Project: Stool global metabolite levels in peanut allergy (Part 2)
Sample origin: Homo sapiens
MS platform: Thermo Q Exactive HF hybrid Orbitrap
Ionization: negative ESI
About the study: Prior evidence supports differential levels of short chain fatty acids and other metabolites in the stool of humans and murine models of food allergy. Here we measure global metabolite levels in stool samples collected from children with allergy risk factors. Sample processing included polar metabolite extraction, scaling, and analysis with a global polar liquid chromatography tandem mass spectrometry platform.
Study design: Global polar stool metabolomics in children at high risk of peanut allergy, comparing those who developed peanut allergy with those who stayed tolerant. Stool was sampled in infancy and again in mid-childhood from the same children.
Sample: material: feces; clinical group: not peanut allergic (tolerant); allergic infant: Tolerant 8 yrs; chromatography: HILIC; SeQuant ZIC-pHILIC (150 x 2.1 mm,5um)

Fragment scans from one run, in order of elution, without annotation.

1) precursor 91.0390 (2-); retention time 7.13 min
74.990   100
93.000   64
59.013   57
59.966   11
72.992   5
75.961   4
71.013   4
89.023   4
58.005   3
91.039   3

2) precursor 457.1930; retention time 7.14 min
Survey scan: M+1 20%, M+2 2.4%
161.045   100
101.023   46
73.028   32
71.013   20
97.029   20
159.067   19
83.013   18
337.151   10
143.034   4
220.763   4

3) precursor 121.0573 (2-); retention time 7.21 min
184.410   100
72.042   86
156.081   84
133.818   84
77.945   82
78.297   78
75.032   75
81.928   75
89.717   73
85.614   71

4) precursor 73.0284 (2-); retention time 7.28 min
73.028   100
74.720   1
78.004   1
77.943   1
68.749   1
85.269   1
85.263   1
77.999   1
68.745   1
68.845   1

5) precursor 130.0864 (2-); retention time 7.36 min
130.087   100
84.081   1
107.886   1

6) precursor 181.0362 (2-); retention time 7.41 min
181.037   100
138.030   12
166.013   4
110.035   3
123.006   2
69.008   2
156.041   2
83.024   2
96.019   1
136.034   1

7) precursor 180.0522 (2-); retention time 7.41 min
180.052   100
135.030   26
163.026   15
66.009   7
122.023   6
92.024   5
137.046   5
165.029   4
120.007   2
92.012   1

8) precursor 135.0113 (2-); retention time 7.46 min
92.024   100
65.014   11
79.956   9
63.961   9
76.969   8
75.110   2
96.235   2
133.015   2
121.795   2
85.823   2

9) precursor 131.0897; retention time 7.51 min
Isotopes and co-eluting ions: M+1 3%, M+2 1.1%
131.090   100
85.065   1
77.947   1
88.959   1

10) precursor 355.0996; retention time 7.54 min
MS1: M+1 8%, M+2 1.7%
89.023   100
292.105   38
61.987   26
142.050   24
202.072   9
83.013   6
58.029   2
55.018   2
140.035   1
59.013   1

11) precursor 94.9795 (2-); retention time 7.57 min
76.969   100
94.980   42
79.956   2

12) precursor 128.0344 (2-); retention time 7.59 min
128.035   100
82.029   2
88.865   1
77.939   1

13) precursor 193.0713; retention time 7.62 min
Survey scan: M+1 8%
101.023   100
193.071   93
59.013   89
71.013   42
73.028   34
85.029   29
113.023   20
83.013   15
89.023   13
99.008   13

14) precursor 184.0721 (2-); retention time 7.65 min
140.082   100
184.075   13
125.059   6
124.039   4
110.035   3
94.029   3
122.024   2
108.044   1
156.081   1
133.813   1

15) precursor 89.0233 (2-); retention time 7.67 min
89.023   100
59.012   5
71.013   3
84.991   2
77.759   2
74.487   2
84.986   2
93.275   2
86.360   2
77.764   2

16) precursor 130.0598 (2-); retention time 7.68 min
84.080   100

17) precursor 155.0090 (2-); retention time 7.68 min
111.019   100
155.009   4

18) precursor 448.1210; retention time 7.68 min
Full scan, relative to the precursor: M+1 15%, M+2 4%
155.009   100
111.019   67

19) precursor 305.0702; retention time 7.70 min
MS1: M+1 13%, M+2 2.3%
305.070   100
96.959   38
225.113   17
59.013   8
79.956   2
71.012   1
300.326   1

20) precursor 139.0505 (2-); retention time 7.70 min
95.061   100
139.051   84
121.040   41
80.037   36
77.938   2
121.775   2
81.071   2
93.045   2
107.871   2
107.774   2

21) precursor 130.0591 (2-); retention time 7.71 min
84.081   100

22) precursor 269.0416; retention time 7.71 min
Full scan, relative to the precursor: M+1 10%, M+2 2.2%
61.987   100
206.046   15
162.055   3
179.082   1

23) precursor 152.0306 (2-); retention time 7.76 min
96.959   100
245.049   28
59.013   23
79.956   14
95.951   3
108.044   3
152.033   2
246.050   2

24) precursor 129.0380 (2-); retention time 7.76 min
129.038   100
107.882   2
77.944   2
64.417   1
101.325   1
77.983   1
81.554   1
71.606   1
78.156   1
93.599   1

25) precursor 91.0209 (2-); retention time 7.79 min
74.990   100
93.000   67
59.013   18
91.021   18
59.966   11
75.961   4

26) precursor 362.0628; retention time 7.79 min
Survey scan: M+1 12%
155.009   100
111.019   70
77.941   2
58.934   1
84.909   1
107.878   1
108.102   1

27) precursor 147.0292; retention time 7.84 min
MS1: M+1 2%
87.008   100
147.029   10
129.055   3
77.942   3
107.878   2
129.018   2
77.950   2
78.112   2
57.033   2
71.880   2

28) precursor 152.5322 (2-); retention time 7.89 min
96.959   100
59.013   27
98.955   25
246.053   23
79.956   16
247.045   7
97.958   5
245.049   5
98.963   4
95.951   3

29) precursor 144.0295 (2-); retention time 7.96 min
82.029   100
126.019   67
72.044   4
144.030   4
133.784   3
156.039   3
81.802   3
156.052   3
81.855   3
85.564   3

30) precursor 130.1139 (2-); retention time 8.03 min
130.087   100

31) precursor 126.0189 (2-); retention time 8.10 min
82.029   100
68.994   8
126.018   8
54.126   3
133.769   3
77.943   2
58.936   2
114.332   2
61.406   2
109.164   2

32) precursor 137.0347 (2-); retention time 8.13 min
93.045   100
137.035   20
66.034   5

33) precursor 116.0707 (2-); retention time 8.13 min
116.071   100
133.736   4
93.751   3
96.228   3
86.365   3
78.127   3
93.861   3
78.251   3
109.047   3
78.132   3

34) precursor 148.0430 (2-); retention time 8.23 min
148.043   100
100.040   42
156.134   9
78.441   7
75.241   7
58.942   7
133.861   7
72.212   7
159.083   7
78.413   6

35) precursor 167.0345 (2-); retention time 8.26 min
167.034   100
121.028   10
123.044   9
155.788   3
81.580   3
79.956   2
78.104   2
133.562   2
108.627   2
64.415   2

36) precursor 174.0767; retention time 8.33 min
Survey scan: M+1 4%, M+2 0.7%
174.077   100
130.086   74
128.071   5
156.066   4
74.024   3
130.050   2
77.937   2
116.071   1
107.871   1
116.033   1

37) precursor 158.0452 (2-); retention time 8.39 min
158.045   100
128.035   78
96.045   18
82.029   6
172.025   3
126.019   3
84.044   2
69.033   2
156.151   1
114.055   1

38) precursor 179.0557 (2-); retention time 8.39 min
179.056   100
89.024   19
75.008   19
161.045   12
87.008   7
135.029   7
59.013   7
73.029   6
99.007   5
117.018   4

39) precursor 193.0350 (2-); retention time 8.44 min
105.018   100
75.008   17
59.013   6
72.992   4
97.029   3
73.028   3
71.012   2
101.023   2

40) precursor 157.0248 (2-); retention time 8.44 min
113.035   100
70.029   23
114.019   15
157.026   14
99.044   5
87.007   5
85.028   4
71.024   2
54.128   1
96.008   1

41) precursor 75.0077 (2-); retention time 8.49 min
75.008   100
59.966   6
72.992   5
93.000   4
73.028   3
70.696   1
71.568   1
68.625   1
68.581   1
77.916   1

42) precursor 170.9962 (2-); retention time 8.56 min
170.996   100
96.959   57
127.076   17
59.013   4
100.039   2
127.050   2
79.956   2
71.013   1

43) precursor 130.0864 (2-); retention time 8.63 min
130.087   100

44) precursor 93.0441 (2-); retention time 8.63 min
76.986   100
71.013   96
74.989   84
59.984   34
94.997   31
77.942   28
64.414   27
107.873   25
71.933   24
70.695   22

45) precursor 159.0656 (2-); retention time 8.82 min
159.066   100
157.050   13
113.060   12
83.049   9
95.049   2
85.064   2
155.983   1
133.731   1
141.054   1
81.033   1

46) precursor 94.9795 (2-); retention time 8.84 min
76.969   100
94.980   44

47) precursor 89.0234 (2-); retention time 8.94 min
89.023   100
59.013   6
71.013   5
86.353   2
77.316   2
77.934   2
87.008   2
80.757   2
84.506   2
84.390   2

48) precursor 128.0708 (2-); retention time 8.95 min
128.071   100
133.531   1
77.738   1
86.356   1
107.872   1
77.766   1
77.862   1
77.853   1
120.381   1
77.937   1

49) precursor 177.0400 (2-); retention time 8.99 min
87.008   100
177.040   65
71.013   23
59.013   16
115.039   14
129.019   10
85.028   8
159.065   6
72.992   5
73.028   3

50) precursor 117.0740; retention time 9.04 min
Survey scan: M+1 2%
117.074   100
98.004   1
84.999   1
97.890   1
85.086   1
77.937   1
84.993   1
85.091   1
71.049   1
89.120   1

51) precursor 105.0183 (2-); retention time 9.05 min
105.018   100
72.992   38
75.008   26
59.013   12
88.777   1
74.132   1
77.733   1
77.940   1
84.683   1
71.577   1

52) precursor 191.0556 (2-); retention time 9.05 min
191.056   100
85.028   11
93.034   2
87.008   2
99.008   2
59.013   2
127.039   1
173.045   1
71.013   1
111.044   1

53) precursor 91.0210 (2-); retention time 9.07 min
74.990   100
93.000   72
91.021   17
59.966   10
59.013   6
75.961   5

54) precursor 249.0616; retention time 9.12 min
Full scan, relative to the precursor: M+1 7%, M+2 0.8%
87.008   100
249.062   30
231.052   5
141.019   3
71.013   3
159.029   2
187.062   2
59.013   2
189.040   1

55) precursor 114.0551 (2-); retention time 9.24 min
114.055   100
66.034   1
134.024   1
86.364   1
121.785   1
93.103   1
107.880   1
70.698   1
58.937   1
96.226   1

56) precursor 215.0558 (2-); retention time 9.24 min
215.056   100
145.098   58
111.044   11
171.150   6
87.008   6
139.039   5
75.007   4
85.028   4
197.081   4
71.012   3

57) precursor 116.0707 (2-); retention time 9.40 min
116.071   100
77.940   1

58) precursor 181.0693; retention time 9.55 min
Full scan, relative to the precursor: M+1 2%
181.070   100
164.043   41
120.053   13
72.008   8
94.037   7
93.034   5
119.050   2
73.011   2
163.039   1
137.079   1

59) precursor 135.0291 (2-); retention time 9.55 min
75.008   100
135.029   92
117.018   12
72.992   11
59.012   8
92.024   3
78.287   3
138.568   3
81.768   3
78.354   3

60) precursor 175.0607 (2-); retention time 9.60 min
175.061   100
115.039   63
85.065   30
113.060   28
157.050   11
145.061   9
131.070   7
81.455   1
74.669   1
59.013   1

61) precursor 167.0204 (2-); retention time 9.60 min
167.021   100
124.014   24
96.019   5
69.008   3
142.025   2
97.003   1

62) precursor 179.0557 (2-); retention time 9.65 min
179.056   100
73.028   38
59.013   20
161.045   20
119.034   13
131.034   10
149.045   6
133.050   5
71.013   4
85.028   2

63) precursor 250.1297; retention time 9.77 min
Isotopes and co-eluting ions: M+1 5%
129.055   100
60.992   74
188.129   25
158.082   8
118.050   7
142.123   6
232.120   5
83.049   5
111.044   1
72.992   1

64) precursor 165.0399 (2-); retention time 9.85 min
165.040   100
75.008   47
147.029   14
59.013   6
149.009   6
129.018   5
72.992   3
71.013   3
121.028   3
87.008   2

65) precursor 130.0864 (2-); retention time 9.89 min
130.087   100
84.715   1
84.690   1
77.488   1
134.084   1
80.969   1
107.877   1
97.534   1
74.227   1
86.359   1

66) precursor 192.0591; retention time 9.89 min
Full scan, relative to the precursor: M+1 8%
192.059   100
86.032   5
85.029   3
94.037   3
128.042   1
87.008   1
88.011   1
59.013   1

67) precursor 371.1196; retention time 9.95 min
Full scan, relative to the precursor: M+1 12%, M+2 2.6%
191.056   100
85.028   7
93.033   3

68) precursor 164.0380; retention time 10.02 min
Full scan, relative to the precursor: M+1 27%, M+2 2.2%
164.038   100
100.039   77
79.956   60
63.961   53
76.969   49
72.008   12
60.974   11
149.014   11
147.045   7
80.964   7

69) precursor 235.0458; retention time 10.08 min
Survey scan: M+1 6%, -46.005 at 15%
87.008   100
129.019   37
235.047   17
220.147   9
73.028   6
125.024   5
155.034   4
145.013   4
127.039   4
199.024   4

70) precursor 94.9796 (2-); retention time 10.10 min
76.969   100
94.980   41

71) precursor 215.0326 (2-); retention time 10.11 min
89.023   100
59.013   61
71.013   56
179.056   54
215.032   52
113.023   24
101.023   16
161.044   14
119.034   12
143.034   11

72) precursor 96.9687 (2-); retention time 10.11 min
78.966   100
60.992   35
76.969   30
74.783   9
78.126   8
78.072   7
68.848   7
93.681   7
86.366   7
78.121   7

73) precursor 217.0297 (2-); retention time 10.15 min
89.023   100
217.029   71
179.056   68
59.013   59
71.013   57
113.023   28
101.023   13
161.045   10
143.034   10
96.225   9

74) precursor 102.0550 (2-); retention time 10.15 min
102.055   100
70.698   3
81.589   2
77.769   2
89.329   2
96.227   2
85.316   2
86.363   2
85.467   2
80.358   2

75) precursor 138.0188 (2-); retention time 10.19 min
94.029   100
138.019   26
66.034   8

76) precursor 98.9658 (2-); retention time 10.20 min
60.992   100
77.943   27
77.938   24
86.362   23
74.708   23
81.455   23
68.702   21
74.982   20
81.477   20
107.872   20

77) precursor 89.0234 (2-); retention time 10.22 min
89.023   100
59.013   19
71.013   7
78.366   2
71.969   2
85.585   2
74.951   2
58.937   2
93.856   2
73.010   2

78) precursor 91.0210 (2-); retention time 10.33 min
74.990   100
93.000   66
91.021   18
59.966   12
59.013   5
75.961   4

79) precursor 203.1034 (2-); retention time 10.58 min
203.104   100
185.093   18
141.102   15
139.087   8
100.039   8
161.093   6
159.113   5
58.029   5
72.044   3
143.082   2

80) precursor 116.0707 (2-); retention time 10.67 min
116.071   100
84.685   2
77.948   2
84.679   2
96.232   2
77.632   2
81.119   2
84.861   2
77.484   2
92.930   1

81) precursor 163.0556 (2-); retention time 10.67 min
179.082   100
161.071   19
159.056   13
71.012   12
101.023   7
155.912   6
78.120   6
149.071   6
59.013   6
81.631   5

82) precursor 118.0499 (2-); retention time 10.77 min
74.024   100
72.008   65
118.050   39
77.446   2
96.234   2
84.739   2
84.733   2
84.707   2
107.862   2
134.020   2

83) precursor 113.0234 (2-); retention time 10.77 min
68.995   100
85.028   71
113.023   16
57.033   13
84.020   7
55.018   6
107.892   5
88.576   5
80.875   5
58.944   5

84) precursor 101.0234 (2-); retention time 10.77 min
56.995   100
60.992   65
73.028   64
101.023   57
55.018   40
59.013   20
77.431   15
77.436   15
96.235   15
80.786   14

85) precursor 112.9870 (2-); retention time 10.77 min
68.995   100
85.028   70
112.987   34
57.033   13
84.992   8
84.021   5
133.472   4
85.207   4
74.701   3
55.018   3

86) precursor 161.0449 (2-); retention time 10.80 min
71.013   100
113.023   70
85.029   61
95.013   37
161.045   32
59.013   20
87.008   20
89.023   19
73.028   18
101.023   10

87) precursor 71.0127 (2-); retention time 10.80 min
71.013   100
77.947   6
77.606   6
84.815   5
77.741   5
77.697   5
77.716   5
84.920   5
81.113   5
88.808   5

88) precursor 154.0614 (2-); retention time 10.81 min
154.062   100
93.045   28
137.035   22
110.071   8
136.051   5
72.008   4
81.045   4
80.037   4
67.029   4
110.023   3

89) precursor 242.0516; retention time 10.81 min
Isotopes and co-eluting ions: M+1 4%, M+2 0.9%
61.987   100
128.035   4

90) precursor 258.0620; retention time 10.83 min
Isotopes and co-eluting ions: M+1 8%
110.024   100
196.061   53
240.051   5
258.063   4
111.008   3
152.071   2

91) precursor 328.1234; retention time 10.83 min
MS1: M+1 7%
284.097   100
328.124   88
283.094   15
208.081   12
240.108   6
207.076   4
74.023   3
164.091   2
266.086   2
163.087   1

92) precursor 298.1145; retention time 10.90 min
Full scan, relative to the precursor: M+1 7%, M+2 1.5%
118.050   100
74.024   11
72.008   8

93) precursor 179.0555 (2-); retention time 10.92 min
59.013   100
71.013   74
89.023   46
101.023   12
113.024   11
119.034   6
85.028   4
72.992   4
179.056   4
95.013   3

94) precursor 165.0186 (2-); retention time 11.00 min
121.029   100
75.008   40
165.018   16
129.019   10
147.029   5
59.013   4
149.009   4
72.992   3
99.008   3
71.013   3

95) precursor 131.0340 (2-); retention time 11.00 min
87.044   100
85.064   20
85.028   15
107.891   13
77.745   13
133.990   12
77.771   11
97.908   10
70.704   10
73.028   10

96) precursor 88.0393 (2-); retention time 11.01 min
88.039   100
80.925   1
92.929   1
84.764   1
58.939   1
96.232   1
86.371   1
77.448   1
77.749   1
84.672   1

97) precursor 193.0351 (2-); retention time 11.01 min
113.023   100
72.992   97
59.013   82
71.013   49
193.034   48
85.029   39
101.024   39
73.028   36
131.034   34
103.003   29

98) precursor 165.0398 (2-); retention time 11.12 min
121.029   100
165.039   24
75.008   15
129.019   4
59.013   2
147.030   2
149.009   2
99.007   1
72.992   1
71.013   1

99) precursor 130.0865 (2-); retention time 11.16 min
130.087   100
107.886   1
77.553   1
54.131   1
81.146   1
77.574   1
84.755   1
77.680   1
77.614   1
134.085   1

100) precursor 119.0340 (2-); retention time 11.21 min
59.013   100
71.013   36
80.978   12
107.882   9
77.501   8
74.024   8
80.984   8
86.368   8
84.701   7
84.774   7

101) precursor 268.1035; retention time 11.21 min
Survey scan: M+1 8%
88.039   100
89.023   31
59.013   29
71.013   17
119.034   14
179.055   14
101.024   12
113.023   11
161.044   5
143.034   4

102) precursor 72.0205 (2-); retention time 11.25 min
86.370   100
88.791   81
81.071   64
77.608   63
77.586   62
81.114   62
84.843   62
88.835   61
77.547   60
84.758   60

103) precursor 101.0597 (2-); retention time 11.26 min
101.060   100
55.018   14
56.995   10
73.028   8
60.992   6
83.013   6
71.013   3
59.013   3
77.948   2
64.420   2

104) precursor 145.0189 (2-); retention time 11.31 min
83.049   100
101.060   96
81.034   16
127.039   6
156.130   1

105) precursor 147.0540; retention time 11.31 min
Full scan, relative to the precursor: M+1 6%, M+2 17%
147.055   100
83.049   99
101.060   66
103.064   62
85.053   33
86.032   23
81.033   15
84.052   12
77.945   5
107.881   5

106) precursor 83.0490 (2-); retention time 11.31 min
81.034   100
83.049   48

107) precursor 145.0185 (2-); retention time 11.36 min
83.049   100
101.060   96
81.034   19
127.039   5

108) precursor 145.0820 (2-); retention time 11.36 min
83.049   100
101.060   94
81.034   16
127.039   6

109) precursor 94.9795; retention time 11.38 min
76.969   100
94.980   44

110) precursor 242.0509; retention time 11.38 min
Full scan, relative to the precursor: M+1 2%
61.987   100

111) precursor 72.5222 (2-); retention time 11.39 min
71.013   100
101.469   50
78.187   38
107.881   37
74.893   35
63.600   34
133.757   33
68.905   33
96.226   31
89.391   30

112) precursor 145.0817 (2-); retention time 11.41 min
83.049   100
101.060   93
81.034   17
127.039   5

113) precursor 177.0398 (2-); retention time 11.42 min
89.023   100
75.008   80
177.040   73
87.008   26
159.029   21
105.019   8
101.023   8
119.033   5
115.039   5
156.242   2

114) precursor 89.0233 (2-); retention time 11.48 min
89.023   100
59.013   19
71.013   9
72.992   2
87.008   2
77.940   2
84.791   2
96.224   2
71.966   1
107.875   1

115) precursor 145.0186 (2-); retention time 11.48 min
83.049   100
101.060   94
81.034   16
127.039   6

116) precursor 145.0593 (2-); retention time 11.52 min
83.049   100
101.060   97
81.034   18
127.039   6
127.049   1
155.998   1

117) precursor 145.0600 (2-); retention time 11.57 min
83.049   100
101.060   97
81.034   18
127.040   6
127.050   2

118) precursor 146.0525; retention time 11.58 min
102.055   100
128.035   63
84.053   8
101.059   2
85.028   2
83.049   2
82.036   2
128.058   1
